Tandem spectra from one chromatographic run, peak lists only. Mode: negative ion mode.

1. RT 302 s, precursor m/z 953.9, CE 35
data <- data.frame(Mz = c(699.6, 807.5, 809.4, 863.6, 907.5, 909.5, 935.3, 937.8),
  intensity = c(0.814, 0.021, 0.010, 0.025, 0.024, 0.014, 0.012, 1.000))

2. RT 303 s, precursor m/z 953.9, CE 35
data <- data.frame(Mz = c(579.1, 623.8, 699.5, 700.6, 808.7, 865.1, 880.3, 908.3, 909.3, 910.0, 926.9, 938.9),
  intensity = c(0.011, 0.014, 0.166, 0.798, 0.018, 0.022, 0.016, 0.016, 0.024, 0.014, 0.014, 1.000))

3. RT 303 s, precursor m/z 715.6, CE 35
data <- data.frame(Mz = c(299.4, 353.9, 460.7, 461.3, 561.0, 569.8, 609.6, 625.7, 643.2, 669.0, 669.9, 697.8, 699.7, 715.6),
  intensity = c(0.020, 0.026, 0.028, 0.415, 0.023, 0.057, 0.024, 0.050, 0.045, 0.035, 0.070, 0.068, 1.000, 0.022))

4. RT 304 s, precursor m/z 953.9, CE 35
data <- data.frame(Mz = c(677.6, 735.3, 809.4, 810.8, 841.7, 865.9, 887.5, 909.1, 910.0),
  intensity = c(0.147, 0.305, 0.484, 0.209, 0.258, 0.146, 0.293, 1.000, 0.796))

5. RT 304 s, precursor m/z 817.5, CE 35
data <- data.frame(Mz = c(523.0, 669.3, 671.5, 726.6, 727.6, 743.7, 750.3, 750.9, 771.1, 795.4, 805.7),
  intensity = c(0.272, 0.196, 1.000, 0.104, 0.556, 0.406, 0.174, 0.484, 0.356, 0.898, 0.182))

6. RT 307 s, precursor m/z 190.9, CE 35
data <- data.frame(Mz = c(103.0, 146.9),
  intensity = c(0.010, 1.000))

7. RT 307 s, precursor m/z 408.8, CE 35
data <- data.frame(Mz = c(334.9, 352.8, 363.7, 364.7),
  intensity = c(0.069, 0.016, 0.033, 1.000))

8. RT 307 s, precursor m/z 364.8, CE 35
data <- data.frame(Mz = c(218.9, 290.9, 318.8, 320.8, 334.9, 336.8, 346.7, 352.7),
  intensity = c(0.011, 0.010, 0.049, 0.129, 1.000, 0.022, 0.014, 0.294))

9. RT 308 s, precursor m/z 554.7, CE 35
data <- data.frame(Mz = c(364.9, 408.7, 420.8, 464.0, 464.8, 479.8, 480.8, 492.8, 498.0, 498.7, 508.6, 510.1, 510.7, 536.0),
  intensity = c(0.029, 0.331, 0.020, 0.020, 0.041, 0.030, 1.000, 0.058, 0.162, 0.125, 0.017, 0.028, 0.069, 0.011))

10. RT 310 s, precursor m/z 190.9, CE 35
data <- data.frame(Mz = c(146.9),
  intensity = c(1.000))

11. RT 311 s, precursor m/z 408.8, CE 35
data <- data.frame(Mz = c(262.2, 318.9, 320.8, 324.2, 325.3, 334.8, 340.9, 352.8, 363.0, 364.2, 364.9, 375.2, 378.5, 390.8),
  intensity = c(0.023, 0.033, 0.016, 0.035, 0.030, 0.017, 0.038, 0.083, 0.039, 0.065, 1.000, 0.018, 0.023, 0.184))

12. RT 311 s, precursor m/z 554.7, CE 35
data <- data.frame(Mz = c(409.0, 463.9, 465.1, 467.4, 480.7, 492.6, 494.1, 498.9, 506.8, 508.2, 508.9, 510.0, 511.0, 536.7),
  intensity = c(1.000, 0.924, 0.977, 0.547, 0.881, 0.276, 0.359, 0.507, 0.451, 0.727, 0.740, 0.741, 0.256, 0.837))

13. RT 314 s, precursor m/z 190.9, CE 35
data <- data.frame(Mz = c(103.0, 146.9),
  intensity = c(0.011, 1.000))

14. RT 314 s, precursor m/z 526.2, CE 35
data <- data.frame(Mz = c(365.8, 379.9, 429.2, 430.1, 435.7, 436.4, 437.7, 454.0, 457.9, 480.1, 482.7, 505.9, 507.5, 508.7),
  intensity = c(0.306, 0.276, 0.382, 0.176, 0.600, 0.154, 0.143, 0.273, 0.240, 0.968, 0.422, 0.143, 1.000, 0.219))

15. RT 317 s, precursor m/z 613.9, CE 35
data <- data.frame(Mz = c(305.9, 368.8, 468.3, 495.7, 497.4, 522.7, 523.7, 545.9, 554.1, 567.9, 581.9, 590.9, 595.5, 598.8),
  intensity = c(0.215, 0.373, 0.272, 0.163, 0.624, 0.235, 0.762, 0.215, 0.418, 0.656, 0.462, 0.622, 1.000, 0.304))

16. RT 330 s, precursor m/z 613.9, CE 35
data <- data.frame(Mz = c(482.9, 517.3, 533.8, 545.8, 552.5, 565.8, 567.8, 569.6, 570.7, 581.7, 590.3, 591.2, 595.9, 604.4),
  intensity = c(0.198, 0.377, 0.497, 0.391, 0.419, 0.139, 0.540, 0.230, 0.887, 0.211, 0.524, 1.000, 0.472, 0.286))

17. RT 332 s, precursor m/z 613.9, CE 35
data <- data.frame(Mz = c(367.7, 535.9, 537.6, 541.7, 567.6, 596.1, 598.9),
  intensity = c(0.356, 0.190, 0.313, 0.980, 1.000, 0.438, 0.256))

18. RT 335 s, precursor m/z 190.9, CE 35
data <- data.frame(Mz = c(102.9, 146.9),
  intensity = c(0.020, 1.000))

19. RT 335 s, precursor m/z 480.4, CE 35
data <- data.frame(Mz = c(335.1, 405.8, 406.9, 434.4, 435.0, 436.0, 437.0, 451.8, 457.2, 461.8, 462.7, 471.1, 480.1, 480.8),
  intensity = c(0.341, 0.194, 0.263, 0.295, 0.422, 0.307, 0.479, 0.205, 0.187, 1.000, 0.209, 0.353, 0.230, 0.262))

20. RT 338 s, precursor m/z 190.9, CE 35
data <- data.frame(Mz = c(122.0, 146.8, 162.6),
  intensity = c(0.010, 1.000, 0.015))

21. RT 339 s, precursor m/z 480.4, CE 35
data <- data.frame(Mz = c(334.8, 349.2, 392.7, 395.9, 433.6, 436.0, 457.9, 458.9, 461.7, 463.1, 470.2),
  intensity = c(0.795, 0.452, 0.203, 0.119, 0.274, 0.190, 0.439, 0.228, 1.000, 0.535, 0.538))

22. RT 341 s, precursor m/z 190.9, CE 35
data <- data.frame(Mz = c(146.8),
  intensity = c(1.000))

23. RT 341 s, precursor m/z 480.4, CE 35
data <- data.frame(Mz = c(231.0, 317.0, 390.0, 407.2, 420.8, 434.0, 435.9, 436.9, 444.2, 450.7, 457.1, 461.7, 462.8, 470.9),
  intensity = c(0.099, 0.078, 0.188, 0.111, 0.096, 0.622, 1.000, 0.145, 0.317, 0.068, 0.324, 0.486, 0.485, 0.404))

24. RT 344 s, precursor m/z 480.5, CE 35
data <- data.frame(Mz = c(334.9, 346.8, 389.8, 391.8, 393.1, 417.5, 433.6, 434.6, 436.0, 436.9, 449.6, 453.8, 459.4, 461.8),
  intensity = c(0.570, 0.097, 0.324, 0.095, 0.176, 0.203, 0.445, 0.878, 0.378, 1.000, 0.297, 0.162, 0.516, 0.541))

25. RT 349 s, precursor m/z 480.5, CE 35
data <- data.frame(Mz = c(283.2, 372.2, 389.8, 390.9, 413.1, 417.1, 433.9, 434.7, 435.6, 436.5, 454.7, 457.7, 461.5, 471.4),
  intensity = c(0.119, 0.120, 0.320, 0.344, 0.155, 0.155, 0.665, 1.000, 0.491, 0.280, 0.132, 0.297, 0.427, 0.298))

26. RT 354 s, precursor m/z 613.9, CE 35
data <- data.frame(Mz = c(364.7, 404.1, 468.1, 567.9, 570.2, 582.2, 583.3, 585.6, 590.0, 590.9, 595.5, 604.8),
  intensity = c(0.069, 0.174, 0.165, 1.000, 0.314, 0.377, 0.766, 0.383, 0.255, 0.220, 0.252, 0.141))

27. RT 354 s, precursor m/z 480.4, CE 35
data <- data.frame(Mz = c(334.9, 390.0, 393.0, 400.8, 407.0, 407.7, 417.9, 433.8, 436.0, 448.4, 457.1, 461.7, 463.0, 465.0),
  intensity = c(0.253, 0.348, 0.552, 0.669, 0.239, 0.289, 0.263, 1.000, 0.658, 0.422, 0.232, 0.561, 0.203, 0.209))

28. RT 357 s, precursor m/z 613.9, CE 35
data <- data.frame(Mz = c(380.1, 464.5, 468.2, 513.8, 568.1, 569.7, 582.1, 585.9, 590.2, 591.4, 595.9, 604.3),
  intensity = c(0.114, 0.198, 0.167, 0.093, 1.000, 0.512, 0.407, 0.146, 0.452, 0.323, 0.209, 0.658))

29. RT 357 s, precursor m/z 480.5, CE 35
data <- data.frame(Mz = c(323.3, 326.6, 343.2, 373.2, 391.1, 392.3, 427.3, 433.8, 435.6, 436.4, 448.9, 461.3, 462.0, 470.8),
  intensity = c(0.268, 0.341, 0.226, 0.555, 0.417, 0.836, 0.321, 0.304, 0.497, 0.398, 0.685, 0.341, 1.000, 0.303))

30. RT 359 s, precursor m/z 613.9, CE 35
data <- data.frame(Mz = c(433.8, 468.2, 523.8, 567.5, 569.5, 584.6, 590.4),
  intensity = c(0.140, 0.152, 0.149, 0.449, 0.490, 1.000, 0.142))

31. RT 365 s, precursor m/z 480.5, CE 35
data <- data.frame(Mz = c(335.1, 378.9, 391.8, 433.6, 434.9, 435.7, 451.9, 461.9),
  intensity = c(1.000, 0.841, 0.232, 0.389, 0.615, 0.843, 0.470, 0.954))

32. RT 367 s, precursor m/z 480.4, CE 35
data <- data.frame(Mz = c(334.1, 334.7, 347.1, 390.5, 396.1, 418.5, 433.7, 434.6, 435.4, 443.0, 451.8, 462.4, 464.2, 470.3),
  intensity = c(0.342, 0.307, 0.700, 0.940, 0.535, 0.252, 1.000, 0.435, 0.975, 0.801, 0.234, 0.252, 0.289, 0.287))

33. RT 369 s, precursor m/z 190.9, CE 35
data <- data.frame(Mz = c(103.0, 146.9),
  intensity = c(0.014, 1.000))

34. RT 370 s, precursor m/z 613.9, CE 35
data <- data.frame(Mz = c(524.0, 538.6, 551.8, 563.0, 567.9, 569.9, 581.7, 592.1, 604.8),
  intensity = c(0.638, 0.241, 0.230, 0.597, 0.453, 0.588, 0.461, 0.405, 1.000))

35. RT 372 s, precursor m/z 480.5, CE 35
data <- data.frame(Mz = c(345.9, 391.9, 412.9, 418.2, 434.0, 435.8, 436.9, 452.8, 461.9, 471.1),
  intensity = c(0.397, 0.343, 0.672, 0.344, 1.000, 0.579, 0.656, 0.427, 0.168, 0.320))

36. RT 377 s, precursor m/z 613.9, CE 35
data <- data.frame(Mz = c(298.2, 391.1, 424.0, 553.0, 567.7, 570.7, 571.7, 581.9, 586.1, 591.3),
  intensity = c(0.237, 0.438, 0.197, 0.154, 0.279, 0.226, 0.351, 1.000, 0.102, 0.570))

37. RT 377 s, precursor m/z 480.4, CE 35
data <- data.frame(Mz = c(179.7, 219.0, 267.2, 390.7, 393.0, 416.1, 417.8, 436.1, 437.1, 438.1, 451.0, 461.9, 462.8, 470.8),
  intensity = c(0.309, 0.597, 0.455, 0.462, 0.406, 0.395, 0.511, 0.583, 0.536, 0.324, 0.846, 1.000, 0.310, 0.415))

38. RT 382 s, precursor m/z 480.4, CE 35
data <- data.frame(Mz = c(289.0, 299.7, 331.2, 391.1, 391.8, 434.1, 434.7, 436.0, 462.0, 462.9, 464.7, 472.3, 480.4),
  intensity = c(0.244, 0.498, 0.189, 0.340, 0.636, 1.000, 0.558, 0.981, 0.419, 0.780, 0.874, 0.457, 0.400))

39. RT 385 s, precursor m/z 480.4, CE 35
data <- data.frame(Mz = c(389.9, 391.1, 391.8, 401.0, 410.3, 421.3, 433.6, 434.8, 436.5, 437.5, 444.1, 461.9, 477.8),
  intensity = c(1.000, 0.219, 0.135, 0.191, 0.290, 0.180, 0.746, 0.614, 0.517, 0.189, 0.192, 0.410, 0.405))

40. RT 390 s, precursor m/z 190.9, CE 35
data <- data.frame(Mz = c(102.8, 146.8, 161.0, 163.0, 173.0),
  intensity = c(0.015, 1.000, 0.017, 0.014, 0.011))

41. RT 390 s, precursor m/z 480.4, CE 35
data <- data.frame(Mz = c(289.2, 307.2, 383.9, 405.6, 418.6, 435.5, 436.3, 447.9, 462.3, 463.0, 470.8, 473.6),
  intensity = c(0.085, 0.072, 0.055, 0.098, 0.072, 1.000, 0.125, 0.168, 0.112, 0.063, 0.359, 0.151))

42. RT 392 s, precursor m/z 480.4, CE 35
data <- data.frame(Mz = c(188.9, 296.0, 351.4, 377.1, 389.9, 412.9, 418.4, 433.6, 436.5, 448.4, 451.8, 456.9, 458.8, 471.7),
  intensity = c(0.396, 0.500, 0.398, 0.379, 0.733, 0.603, 0.521, 0.750, 1.000, 0.998, 0.458, 0.499, 0.724, 0.480))

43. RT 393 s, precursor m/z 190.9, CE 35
data <- data.frame(Mz = c(146.8),
  intensity = c(1.000))

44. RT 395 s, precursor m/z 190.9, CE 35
data <- data.frame(Mz = c(146.9),
  intensity = c(1.000))

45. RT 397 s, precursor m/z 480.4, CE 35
data <- data.frame(Mz = c(364.9, 392.0, 406.4, 433.0, 433.9, 434.8, 437.0, 442.0, 447.8, 451.9, 457.8, 461.9, 463.0, 464.4),
  intensity = c(0.143, 0.168, 0.180, 0.264, 0.944, 0.442, 0.156, 0.117, 0.230, 0.180, 0.143, 1.000, 0.167, 0.576))

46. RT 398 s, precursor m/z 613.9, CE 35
data <- data.frame(Mz = c(479.8, 523.8, 567.7, 570.6, 585.6, 590.6, 591.4, 595.8, 605.4),
  intensity = c(0.066, 0.198, 0.106, 0.149, 0.065, 1.000, 0.497, 0.143, 0.267))

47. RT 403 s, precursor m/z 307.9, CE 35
data <- data.frame(Mz = c(215.2, 219.9, 245.8, 262.0, 263.9, 289.9),
  intensity = c(0.020, 0.019, 0.026, 0.018, 1.000, 0.019))

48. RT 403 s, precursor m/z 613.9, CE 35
data <- data.frame(Mz = c(467.8, 523.5, 567.5, 569.9, 591.2, 595.8, 605.1, 608.9),
  intensity = c(0.343, 0.982, 0.337, 0.397, 1.000, 0.913, 0.704, 0.637))

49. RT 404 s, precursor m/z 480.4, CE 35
data <- data.frame(Mz = c(308.4, 391.0, 397.7, 407.0, 427.7, 433.9, 434.9, 436.2, 457.7, 462.0, 470.4),
  intensity = c(0.128, 0.647, 0.185, 0.328, 0.252, 1.000, 0.274, 0.100, 0.672, 0.351, 0.224))

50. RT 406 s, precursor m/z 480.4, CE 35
data <- data.frame(Mz = c(326.6, 331.9, 334.9, 368.8, 373.8, 396.0, 401.4, 436.9, 449.8, 450.9, 456.7, 457.4, 461.9, 471.9),
  intensity = c(0.109, 0.233, 0.200, 0.182, 0.202, 0.286, 0.502, 1.000, 0.524, 0.192, 0.141, 0.212, 0.324, 0.421))

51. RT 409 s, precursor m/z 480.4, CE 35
data <- data.frame(Mz = c(169.0, 309.2, 335.1, 388.9, 415.8, 434.0, 435.1, 436.4, 437.0, 443.9, 453.3, 457.5, 461.9, 462.9),
  intensity = c(0.132, 0.095, 0.116, 0.081, 0.293, 0.162, 0.532, 0.350, 0.273, 0.498, 0.096, 1.000, 0.540, 0.383))

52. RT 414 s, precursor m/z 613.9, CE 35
data <- data.frame(Mz = c(524.9, 551.6, 561.4, 570.2, 585.2, 590.4, 591.3, 595.4, 596.7),
  intensity = c(0.615, 0.577, 0.358, 0.205, 0.280, 0.657, 0.424, 1.000, 0.127))

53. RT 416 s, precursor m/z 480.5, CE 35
data <- data.frame(Mz = c(333.7, 335.1, 389.9, 391.1, 406.6, 417.1, 434.0, 437.3, 457.8, 461.8),
  intensity = c(0.211, 0.169, 0.308, 0.098, 0.161, 0.271, 0.564, 0.359, 0.946, 1.000))

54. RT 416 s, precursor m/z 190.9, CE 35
data <- data.frame(Mz = c(146.9),
  intensity = c(1.000))

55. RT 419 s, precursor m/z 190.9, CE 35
data <- data.frame(Mz = c(102.8, 146.9),
  intensity = c(0.015, 1.000))

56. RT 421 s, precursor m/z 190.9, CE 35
data <- data.frame(Mz = c(102.9, 146.8, 172.9),
  intensity = c(0.012, 1.000, 0.014))

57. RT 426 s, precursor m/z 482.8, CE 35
data <- data.frame(Mz = c(190.9, 263.0, 292.8, 321.2, 336.8, 391.8, 393.0, 407.7, 409.0, 415.1, 419.0, 438.8, 451.3, 459.2),
  intensity = c(0.048, 0.018, 0.021, 0.023, 1.000, 0.024, 0.056, 0.020, 0.026, 0.054, 0.110, 0.047, 0.076, 0.039))

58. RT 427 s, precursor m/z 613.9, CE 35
data <- data.frame(Mz = c(306.0, 467.6, 477.9, 512.7, 524.0, 525.0, 529.8, 567.9, 569.0, 569.7, 574.0, 586.8, 590.9, 591.6),
  intensity = c(0.350, 0.521, 0.241, 0.290, 0.244, 0.623, 0.227, 0.638, 0.243, 0.556, 0.455, 0.259, 1.000, 0.183))

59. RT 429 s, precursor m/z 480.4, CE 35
data <- data.frame(Mz = c(261.1, 361.4, 373.9, 395.9, 406.9, 427.9, 433.9, 448.4, 451.3, 451.9, 462.1, 463.0, 470.9),
  intensity = c(0.632, 0.433, 0.359, 0.305, 0.290, 0.543, 0.241, 0.829, 1.000, 0.374, 0.131, 0.242, 0.205))

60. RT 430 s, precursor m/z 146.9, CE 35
data <- data.frame(Mz = c(102.9),
  intensity = c(1.000))

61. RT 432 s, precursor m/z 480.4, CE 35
data <- data.frame(Mz = c(334.7, 390.8, 393.1, 405.0, 410.9, 413.2, 428.5, 433.9, 435.1, 437.3, 438.4, 446.9, 462.1, 471.1),
  intensity = c(0.175, 0.141, 0.485, 0.196, 0.123, 0.175, 0.302, 0.648, 0.274, 0.133, 0.216, 0.365, 1.000, 0.644))

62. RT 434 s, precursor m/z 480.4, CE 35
data <- data.frame(Mz = c(300.4, 363.0, 392.9, 408.9, 416.7, 433.9, 434.9, 436.2, 457.7, 462.1, 463.0, 471.2, 471.9),
  intensity = c(0.194, 0.101, 0.444, 0.369, 0.275, 0.501, 0.353, 1.000, 0.575, 0.706, 0.433, 0.355, 0.500))

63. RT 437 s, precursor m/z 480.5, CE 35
data <- data.frame(Mz = c(321.2, 325.0, 333.9, 371.8, 391.0, 433.7, 434.9, 435.5, 437.1, 448.2, 457.5, 458.4, 463.2, 480.8),
  intensity = c(0.165, 0.082, 0.103, 0.173, 0.075, 1.000, 0.117, 0.102, 0.591, 0.202, 0.244, 0.209, 0.109, 0.083))

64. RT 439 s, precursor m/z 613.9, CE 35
data <- data.frame(Mz = c(422.0, 467.8, 471.7, 515.9, 523.7, 524.9, 593.1, 597.2, 605.1),
  intensity = c(0.300, 0.457, 0.262, 0.186, 0.459, 0.320, 1.000, 0.378, 0.302))

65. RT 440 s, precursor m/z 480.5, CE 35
data <- data.frame(Mz = c(295.4, 367.8, 391.0, 397.0, 419.4, 434.0, 435.9, 458.0, 462.0, 463.0, 470.2, 471.4),
  intensity = c(0.198, 0.140, 0.117, 0.093, 0.108, 1.000, 0.144, 0.101, 0.173, 0.204, 0.208, 0.295))

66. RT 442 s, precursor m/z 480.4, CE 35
data <- data.frame(Mz = c(204.7, 321.3, 331.1, 368.9, 390.9, 393.0, 433.8, 434.8, 436.3, 440.6, 457.0, 462.0, 462.9, 466.8),
  intensity = c(0.211, 0.239, 0.172, 0.286, 0.160, 0.197, 1.000, 0.460, 0.976, 0.324, 0.285, 0.545, 0.810, 0.265))

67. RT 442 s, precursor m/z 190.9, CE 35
data <- data.frame(Mz = c(146.8),
  intensity = c(1.000))

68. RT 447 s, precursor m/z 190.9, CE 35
data <- data.frame(Mz = c(146.9, 162.9),
  intensity = c(1.000, 0.012))

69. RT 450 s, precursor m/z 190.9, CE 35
data <- data.frame(Mz = c(146.9, 161.0, 163.1),
  intensity = c(1.000, 0.010, 0.012))

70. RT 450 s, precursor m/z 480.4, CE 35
data <- data.frame(Mz = c(380.8, 424.9, 433.5, 435.1, 436.0, 437.2, 444.1, 451.9, 461.5),
  intensity = c(0.251, 0.234, 0.134, 0.184, 1.000, 0.322, 0.124, 0.213, 0.357))

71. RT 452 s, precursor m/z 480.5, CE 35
data <- data.frame(Mz = c(335.1, 390.0, 390.8, 405.7, 406.8, 407.9, 433.8, 435.4, 436.6, 461.7, 473.7),
  intensity = c(0.452, 0.298, 0.619, 0.241, 0.280, 0.150, 0.285, 1.000, 0.310, 0.569, 0.536))

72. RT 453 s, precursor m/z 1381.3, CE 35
data <- data.frame(Mz = c(1235.3),
  intensity = c(1.000))

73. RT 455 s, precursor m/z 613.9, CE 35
data <- data.frame(Mz = c(205.3, 539.6, 567.6, 568.5, 569.5, 585.1, 586.6, 591.2, 592.8, 595.6, 604.4),
  intensity = c(0.100, 0.128, 1.000, 0.128, 0.221, 0.169, 0.320, 0.203, 0.528, 0.093, 0.650))

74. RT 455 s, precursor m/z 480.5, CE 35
data <- data.frame(Mz = c(294.0, 332.0, 390.9, 391.9, 406.7, 433.7, 436.0, 453.3, 457.8, 458.9, 462.1, 470.9),
  intensity = c(0.269, 0.188, 0.188, 0.112, 0.335, 0.512, 0.243, 0.624, 0.617, 0.647, 0.165, 1.000))

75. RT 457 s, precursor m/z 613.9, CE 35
data <- data.frame(Mz = c(449.9, 539.5, 567.9, 569.3, 570.6, 585.5, 586.8, 587.9, 590.4, 595.8, 599.8),
  intensity = c(0.252, 0.192, 0.252, 1.000, 0.192, 0.312, 0.640, 0.389, 0.272, 0.329, 0.517))

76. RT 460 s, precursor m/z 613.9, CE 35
data <- data.frame(Mz = c(538.3, 546.1, 561.8, 568.0, 590.2, 595.5),
  intensity = c(0.426, 0.864, 0.657, 1.000, 0.533, 0.171))

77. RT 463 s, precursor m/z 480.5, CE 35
data <- data.frame(Mz = c(204.9, 293.4, 350.5, 362.9, 396.0, 406.4, 415.7, 433.7, 435.1, 457.1, 457.7, 458.4, 461.9, 463.1),
  intensity = c(0.255, 0.130, 0.178, 0.299, 0.152, 0.357, 0.475, 1.000, 0.120, 0.243, 0.173, 0.350, 0.959, 0.309))

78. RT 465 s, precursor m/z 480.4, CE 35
data <- data.frame(Mz = c(207.2, 337.0, 391.0, 429.5, 434.7, 436.0, 437.0, 457.5, 463.1, 466.9),
  intensity = c(0.136, 0.108, 0.381, 0.960, 0.494, 0.424, 0.816, 0.622, 1.000, 0.152))

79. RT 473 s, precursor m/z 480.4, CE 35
data <- data.frame(Mz = c(387.9, 427.0, 434.0, 436.0, 461.8, 462.9),
  intensity = c(0.485, 0.454, 0.887, 0.713, 0.371, 1.000))

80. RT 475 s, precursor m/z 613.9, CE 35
data <- data.frame(Mz = c(525.6, 529.8, 547.5, 567.5, 568.1, 578.3, 581.6, 590.8, 595.4, 612.2),
  intensity = c(0.238, 0.167, 0.180, 0.099, 0.133, 0.058, 0.100, 1.000, 0.079, 0.213))

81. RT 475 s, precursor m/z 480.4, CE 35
data <- data.frame(Mz = c(333.1, 347.2, 390.7, 392.1, 402.7, 433.8, 435.8, 436.8, 443.0, 449.9, 457.3, 463.2, 471.1),
  intensity = c(0.222, 0.277, 0.223, 0.366, 0.766, 0.409, 0.329, 0.658, 0.205, 0.312, 0.447, 0.230, 1.000))

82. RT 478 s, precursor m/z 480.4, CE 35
data <- data.frame(Mz = c(334.0, 347.0, 406.7, 409.3, 434.9, 437.0, 454.6, 461.9, 473.0),
  intensity = c(0.488, 0.268, 0.841, 0.377, 1.000, 0.467, 0.532, 0.597, 0.777))

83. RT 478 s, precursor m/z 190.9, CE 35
data <- data.frame(Mz = c(146.9, 171.9),
  intensity = c(1.000, 0.013))

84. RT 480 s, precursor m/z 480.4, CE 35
data <- data.frame(Mz = c(373.9, 392.8, 423.1, 433.9, 434.8, 435.9, 436.8, 439.9, 448.9, 461.8, 463.1, 471.0, 480.6),
  intensity = c(0.232, 0.333, 0.471, 1.000, 0.245, 0.147, 0.251, 0.173, 0.285, 0.302, 0.273, 0.133, 0.650))

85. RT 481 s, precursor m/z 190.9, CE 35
data <- data.frame(Mz = c(102.8, 146.9, 173.1),
  intensity = c(0.014, 1.000, 0.019))

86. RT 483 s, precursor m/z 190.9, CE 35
data <- data.frame(Mz = c(146.9),
  intensity = c(1.000))

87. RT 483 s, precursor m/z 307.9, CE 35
data <- data.frame(Mz = c(217.8, 219.8, 223.1, 239.2, 261.8, 263.4, 264.0, 285.4, 287.1, 289.0, 290.1),
  intensity = c(0.076, 0.056, 0.012, 0.022, 0.010, 0.300, 1.000, 0.017, 0.017, 0.038, 0.026))

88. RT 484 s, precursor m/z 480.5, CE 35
data <- data.frame(Mz = c(188.5, 334.0, 335.2, 351.6, 353.0, 391.1, 406.0, 423.2, 433.7, 434.4, 435.8, 436.8, 471.0, 472.3),
  intensity = c(0.386, 0.298, 0.398, 0.534, 0.311, 0.575, 0.230, 0.330, 0.248, 0.390, 0.739, 0.849, 0.965, 1.000))

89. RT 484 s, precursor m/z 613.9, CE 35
data <- data.frame(Mz = c(292.0, 516.8, 567.7, 568.6, 569.3, 579.8, 582.2, 587.6, 590.4, 596.0, 611.9),
  intensity = c(0.148, 0.177, 0.738, 0.262, 0.438, 0.738, 0.485, 1.000, 0.432, 0.122, 0.095))

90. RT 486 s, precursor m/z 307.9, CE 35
data <- data.frame(Mz = c(215.2, 235.7, 240.0, 261.1, 262.2, 263.9, 275.1, 289.3, 290.3),
  intensity = c(0.013, 0.014, 0.012, 0.041, 0.036, 1.000, 0.014, 0.037, 0.015))

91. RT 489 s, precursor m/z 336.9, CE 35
data <- data.frame(Mz = c(146.9, 190.9, 262.2, 262.9, 291.0, 292.9, 318.8),
  intensity = c(0.120, 1.000, 0.015, 0.053, 0.020, 0.879, 0.011))

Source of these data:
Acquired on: LTQ-FT (Thermo Fisher Scientific)
Sample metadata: blank or medium control
Study: LC-MS analysis of parsley
Accession: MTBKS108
